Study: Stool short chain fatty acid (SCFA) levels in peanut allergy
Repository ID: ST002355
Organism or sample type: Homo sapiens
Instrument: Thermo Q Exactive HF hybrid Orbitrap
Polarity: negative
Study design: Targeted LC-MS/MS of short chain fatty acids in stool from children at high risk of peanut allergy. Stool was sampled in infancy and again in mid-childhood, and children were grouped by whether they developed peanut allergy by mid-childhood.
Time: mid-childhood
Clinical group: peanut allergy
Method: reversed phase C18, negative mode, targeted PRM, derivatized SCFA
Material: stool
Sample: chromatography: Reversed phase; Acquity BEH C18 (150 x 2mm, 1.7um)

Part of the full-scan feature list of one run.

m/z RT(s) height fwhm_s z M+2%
229.937 494 1.1e4 14 - -
438.875 494 9.2e3 13 - -
256.921 494 8.2e3 7 - -
288.937 494 7.9e3 17 - -
316.888 494 7.2e3 47 - -
181.937 494 6.8e3 7 - -
321.192 494 6.5e3 7 - -
301.031 494 6.1e3 3 - -
250.145 495 1.1e4 45 - -
177.952 495 6.6e3 2 - -
441.893 495 5.1e3 4 - -
369.906 495 1.2e4 59 - -
323.164 495 5.8e3 3 - -
420.860 495 5.1e3 5 - -
174.996 495 2.2e4 4 - -
181.917 495 9.1e3 7 - -
352.920 495 8.8e3 5 - -
489.872 495 7.9e3 10 - -
309.871 495 7.4e3 14 - -
302.900 496 2.3e4 61 - -
241.883 496 1.6e4 58 - -
265.911 496 7.1e3 59 - -
267.887 496 5.5e3 11 - -
226.928 496 5.1e3 19 - -
166.926 496 1.7e4 12 - -
255.951 496 1.6e4 60 - -
318.875 496 6.4e3 3 - -
365.141 496 6.0e3 22 - -
154.995 496 1.6e4 59 - -
377.844 496 6.0e3 8 - -
185.006 496 5.9e3 56 - -
294.986 496 1.1e4 12 - -
289.891 497 5.2e3 10 - -
271.902 497 5.2e3 2 - -
343.894 497 6.0e3 9 - -
280.939 498 5.8e3 5 - -
190.888 498 4.9e3 7 - -
235.862 498 1.3e4 9 - -
246.965 498 1.2e4 59 - -
248.887 498 8.5e3 16 - -
219.931 498 6.6e3 58 - -
164.999 498 5.2e3 6 - -
300.920 498 5.0e3 4 - -
160.892 498 5.0e3 6 - -
228.161 498 2.7e4 4 - -
393.083 498 2.3e4 3 1 -
247.924 498 1.8e4 59 - -
199.899 498 7.9e3 5 - -
320.887 499 2.0e4 61 - -
299.027 499 7.2e3 2 - -
355.856 499 5.9e3 5 - -
225.168 499 1.2e4 4 - -
248.068 499 9.3e3 4 - -
344.145 499 9.0e3 3 - -
168.030 499 1.0e4 19 - -
228.994 499 9.5e3 59 - -
352.873 499 6.8e3 32 - -
278.972 499 5.2e3 4 - -
307.142 500 2.2e4 3 - -
280.094 500 1.8e4 4 - -
310.161 500 1.0e4 3 - -
388.135 500 9.6e3 2 - -
199.898 500 8.3e3 7 - -
294.110 500 5.6e3 4 - -
174.997 500 2.0e4 7 - -
186.929 500 2.0e4 79 - -
235.990 500 1.3e4 7 - -
181.016 500 1.0e4 7 - -
339.912 500 8.8e3 6 - -
272.955 500 5.6e3 11 - -
231.956 501 5.2e3 9 - -
215.010 501 2.7e4 2 - -
174.915 501 2.0e4 3 - -
369.861 501 1.0e4 59 - -
445.201 501 8.4e3 3 - -
168.923 501 6.8e3 18 - -
183.913 501 5.0e3 4 - -
198.922 501 5.6e3 2 - -
263.890 501 5.0e3 5 - -
293.126 502 6.2e3 2 - -
300.920 502 5.0e3 5 - -
385.977 502 1.7e4 3 - -
284.932 502 5.2e3 15 - -
185.081 502 1.1e4 20 - -
365.890 502 7.6e3 6 - -
226.918 503 1.7e4 61 - -
156.895 503 5.7e3 6 - -
307.857 503 1.3e4 59 - -
401.147 503 5.8e3 3 - -
205.012 503 5.5e3 12 - -
384.186 503 1.4e4 3 - -
458.144 504 1.4e4 3 - -
413.089 504 8.1e3 2 - -
249.919 504 6.6e3 30 - -
415.087 504 6.2e3 2 - -
229.072 504 6.0e3 14 - -
259.156 504 5.5e3 3 - -
352.175 504 3.2e4 3 1 35
315.192 504 3.1e4 3 - -
174.914 504 2.1e4 6 - -
339.912 504 8.6e3 4 - -
430.191 504 7.1e3 2 - -
378.188 504 7.0e3 2 - -
418.199 504 6.0e3 2 - -
207.878 504 5.8e3 29 - -
380.924 504 5.7e3 18 - -
363.876 504 5.4e3 9 - -
416.848 504 5.3e3 4 - -
363.889 504 5.1e3 3 - -
210.929 504 5.0e3 2 - -
368.166 504 1.3e4 3 - -
182.921 504 1.3e4 14 - -
224.921 504 1.1e4 59 - -
180.929 504 1.0e4 6 - -
400.910 504 5.6e3 7 - -
308.908 504 5.5e3 5 - -
177.952 504 5.0e3 7 - -
159.893 504 5.0e3 8 - -
366.931 504 6.3e3 41 - -
241.892 504 5.4e3 14 - -
430.862 505 8.4e3 25 - -
420.860 505 5.2e3 14 - -
322.161 505 2.7e4 4 1 -
338.100 505 8.4e3 4 - -
415.867 505 6.6e3 58 - -
358.862 505 5.0e3 4 - -
199.002 505 5.7e3 48 - -
365.147 505 5.0e3 2 - -
485.105 506 2.1e4 3 - -
437.849 506 1.3e4 60 - -
162.893 506 7.9e3 40 - -
455.091 506 6.2e3 3 - -
418.114 506 5.1e3 2 - -
480.113 506 1.9e4 2 - -
453.094 506 1.9e4 2 - -
235.991 506 1.3e4 3 - -
181.016 506 1.1e4 3 - -
173.081 506 1.0e4 58 - -
249.905 506 6.4e3 11 - -
354.896 506 6.2e3 18 - -
400.910 506 6.0e3 2 - -
475.861 506 5.9e3 55 - -
225.168 506 5.8e3 5 - -
243.011 506 5.6e3 10 - -
174.997 506 2.1e4 3 - -
173.118 506 5.0e3 20 - -
388.874 507 8.5e3 25 - -
280.939 507 5.0e3 13 - -
388.171 507 3.1e4 4 1 -
277.915 507 1.5e4 60 - -
199.899 508 9.3e3 5 - -
223.201 508 9.5e3 3 - -
450.168 508 7.1e3 2 - -
414.093 508 3.1e4 3 1 -
306.074 508 1.5e4 3 - -
287.906 508 9.1e3 58 - -
396.990 508 8.3e3 2 - -
436.075 508 6.6e3 2 - -
283.947 508 6.4e3 57 - -
181.937 508 5.8e3 5 - -
263.890 509 6.2e3 47 - -
215.010 509 1.9e4 2 - -
384.132 509 1.1e4 3 - -
339.912 509 8.8e3 14 - -
294.986 509 1.1e4 46 - -
199.898 509 7.9e3 2 - -
310.161 509 3.1e4 3 - -
354.958 509 7.7e3 27 - -
323.939 509 6.0e3 41 - -
308.908 510 5.7e3 4 - -
311.164 510 5.6e3 2 - -
373.156 510 6.9e3 3 - -
174.997 511 2.0e4 4 - -
235.992 511 1.2e4 3 - -
370.137 511 8.9e3 3 - -
162.838 511 6.2e3 44 - -
343.118 511 5.4e3 2 - -
294.110 511 6.0e3 3 - -
174.916 512 1.5e4 1 - -
235.863 512 9.7e3 1 - -
236.979 512 6.2e3 19 - -
288.915 512 5.0e3 10 - -
276.923 512 5.0e3 4 - -
252.115 512 2.6e4 3 - -
199.899 512 7.9e3 5 - -
207.984 512 5.2e3 5 - -
420.842 512 2.5e4 62 - -
174.996 512 2.0e4 4 - -
298.121 512 1.7e4 3 - -
235.989 512 1.2e4 4 - -
315.111 512 1.1e4 3 - -
288.092 512 5.5e3 2 - -
407.873 513 8.7e3 57 - -
375.844 513 7.8e3 57 - -
249.905 513 5.2e3 9 - -
213.113 513 8.3e3 8 - -
411.856 513 5.7e3 25 - -
403.879 513 1.2e4 60 - -
389.892 513 6.1e3 24 - -
368.890 513 2.9e4 62 - -
377.844 513 7.0e3 21 - -
443.832 513 5.1e3 4 - -
183.913 514 5.6e3 15 - -
187.873 514 5.5e3 21 - -
174.914 514 2.2e4 11 - -
240.911 514 1.5e4 60 - -
235.862 514 1.4e4 19 - -
210.983 514 9.7e3 35 - -
356.831 514 9.5e3 24 - -
176.960 515 3.2e4 24 - -
327.897 515 7.3e3 41 - -
322.905 515 6.6e3 21 - -
272.955 515 6.2e3 45 - -
300.920 515 5.7e3 10 - -
287.913 515 5.7e3 9 - -
453.927 515 5.4e3 7 - -
230.900 515 5.2e3 14 - -
172.867 515 5.1e3 4 - -
317.893 515 5.0e3 7 - -
256.937 515 5.0e3 10 - -
223.902 515 7.7e3 28 - -
463.897 515 7.7e3 12 - -
400.910 515 6.4e3 7 - -
190.888 515 5.7e3 8 - -
159.893 515 5.1e3 8 - -
295.906 515 5.1e3 7 - -
468.898 515 5.1e3 7 - -
298.888 515 5.9e3 12 - -
199.899 516 1.0e4 6 - -
168.002 516 6.7e3 20 - -
416.848 516 5.5e3 35 - -
298.157 517 9.3e3 11 - -
392.870 517 7.0e3 44 - -
182.921 517 1.4e4 13 - -
328.895 517 5.5e3 29 - -
445.112 517 5.0e3 3 - -
216.967 517 4.9e3 24 - -
301.935 517 7.5e3 33 - -
423.844 517 5.2e3 4 - -
222.052 518 3.1e4 3 - -
321.943 518 9.5e3 27 - -
199.899 518 9.3e3 3 - -
219.923 518 7.2e3 4 - -
152.925 518 6.7e3 58 - -
420.860 518 5.8e3 1 - -
190.888 518 5.4e3 3 - -
223.201 518 1.6e4 3 - -
456.128 518 1.3e4 3 - -
469.031 518 8.8e3 4 - -
201.932 518 8.5e3 31 - -
339.912 518 7.3e3 3 - -
180.923 519 3.0e4 28 - -
485.995 519 2.3e4 5 - -
184.918 519 5.1e3 5 - -
485.006 519 3.0e4 3 1 76
491.071 519 9.5e3 3 - -
234.052 519 7.7e3 3 - -
485.074 519 5.9e3 2 - -
326.855 519 5.0e3 6 - -
373.156 519 2.4e4 3 1 -
174.997 519 2.0e4 8 - -
235.991 519 1.3e4 8 - -
472.084 519 1.0e4 2 - -
166.907 519 8.7e3 10 - -
365.890 519 7.0e3 3 - -
193.932 519 7.0e3 58 - -
489.872 519 6.6e3 45 - -
180.931 519 6.1e3 4 - -
300.920 519 6.0e3 19 - -
198.922 519 5.2e3 10 - -
192.971 519 5.1e3 35 - -
346.137 519 1.6e4 3 - -
445.066 519 1.4e4 3 - -
378.148 519 1.4e4 3 - -
467.033 519 8.3e3 4 - -
348.134 519 5.6e3 3 - -
441.078 519 5.6e3 2 - -
409.068 519 5.5e3 2 - -
215.129 519 5.2e3 3 - -
280.939 520 5.3e3 8 - -
182.921 520 1.1e4 3 - -
274.961 520 7.0e3 49 - -
295.882 520 6.5e3 29 - -
177.952 520 5.1e3 23 - -
380.238 520 1.9e4 15 - -
273.919 520 1.0e4 59 - -
339.911 520 8.0e3 4 - -
166.014 520 5.4e3 18 - -
184.950 520 5.1e3 3 - -
289.891 520 5.0e3 2 - -
350.859 521 1.0e4 11 - -
241.133 521 9.0e3 4 - -
181.016 521 1.0e4 8 - -
232.998 521 6.0e3 41 - -
159.979 521 1.4e4 59 - -
172.929 521 5.0e3 9 - -
355.894 521 5.0e3 7 - -
174.914 522 2.0e4 2 - -
447.222 522 1.7e4 14 1 -
235.861 522 1.3e4 3 - -
256.921 522 5.2e3 2 - -
217.865 522 2.4e4 58 - -
417.117 522 7.6e3 3 - -
219.863 522 5.4e3 3 - -
164.999 522 5.0e3 3 - -
339.911 522 8.2e3 5 - -
174.915 523 1.6e4 3 - -
235.863 523 1.0e4 3 - -
318.875 523 6.4e3 44 - -
489.830 523 6.0e3 28 - -
348.860 523 5.6e3 27 - -
354.896 523 5.4e3 17 - -
173.118 523 5.4e3 36 - -
198.093 523 2.7e4 3 - -
182.921 523 1.3e4 5 - -
244.099 523 6.2e3 2 - -
298.888 523 5.9e3 12 - -
311.852 523 5.3e3 3 - -
210.930 523 5.1e3 3 - -
198.922 523 5.0e3 7 - -
414.157 523 8.1e3 2 - -
363.889 523 4.9e3 6 - -
171.019 524 5.5e3 5 - -
463.176 524 7.7e3 3 - -
217.164 525 1.1e4 3 - -
154.918 525 8.5e3 59 - -
380.924 525 5.1e3 7 - -
264.910 525 5.8e3 37 - -
374.204 525 5.4e3 2 - -
423.844 525 5.2e3 6 - -
215.010 526 1.4e4 2 - -
199.899 526 8.0e3 15 - -
441.893 526 5.2e3 4 - -
190.888 526 6.0e3 29 - -
168.920 526 6.1e3 31 - -
235.864 527 7.7e3 2 - -
355.104 527 5.3e3 2 - -
356.112 527 1.7e4 2 - -
181.016 527 1.1e4 8 - -
236.068 527 8.9e3 3 - -
419.108 527 8.9e3 3 - -
174.926 527 6.9e3 30 - -
411.856 527 5.9e3 29 - -
211.097 527 9.6e3 21 - -
243.011 527 5.8e3 16 - -
174.997 528 2.2e4 8 - -
235.990 528 1.3e4 8 - -
293.180 528 6.6e3 28 - -
424.819 528 8.3e3 34 - -
280.939 528 5.7e3 8 - -
316.198 528 5.1e3 2 - -
401.883 528 5.0e3 3 - -
253.955 528 2.3e4 60 - -
256.937 528 5.3e3 18 - -
265.876 529 2.5e4 3 - -
325.863 529 8.5e3 35 - -
267.873 529 6.8e3 2 - -
191.107 529 6.2e3 58 - -
156.895 529 6.2e3 32 - -
284.932 529 5.7e3 12 - -
444.892 529 5.4e3 2 - -
187.873 529 5.5e3 26 - -
261.893 529 8.0e3 58 - -
339.912 529 7.6e3 7 - -
463.123 529 1.3e4 5 - -
318.953 529 6.5e3 57 - -
433.837 529 5.8e3 27 - -
214.949 530 5.9e3 3 - -
477.191 530 1.3e4 2 - -
171.946 530 6.4e3 33 - -
455.097 530 5.5e3 1 - -
322.887 531 1.8e4 60 - -
388.892 531 9.3e3 52 - -
295.906 531 5.2e3 7 - -
262.912 531 3.1e4 63 - -
472.159 531 2.9e4 3 1 -
365.890 531 6.2e3 5 - -
231.956 531 5.3e3 21 - -
308.917 531 1.8e4 61 - -
405.877 531 8.6e3 26 - -
155.031 531 6.7e3 57 - -
355.856 532 6.0e3 37 - -
328.895 532 5.1e3 3 - -
293.885 532 1.6e4 59 - -
465.247 532 7.6e3 4 - -
168.002 532 6.7e3 30 - -
201.906 532 8.3e3 21 - -
204.937 532 7.1e3 40 - -
207.984 532 5.9e3 21 - -
174.997 533 2.1e4 6 - -
235.991 533 1.4e4 6 - -
174.916 533 1.0e4 2 - -
360.975 533 5.9e3 33 - -
249.905 533 5.0e3 3 - -
339.912 533 9.3e3 4 - -
235.864 533 7.1e3 2 - -
366.888 533 6.9e3 56 - -
278.971 533 5.7e3 48 - -
181.016 533 1.0e4 7 - -
267.887 534 5.8e3 29 - -
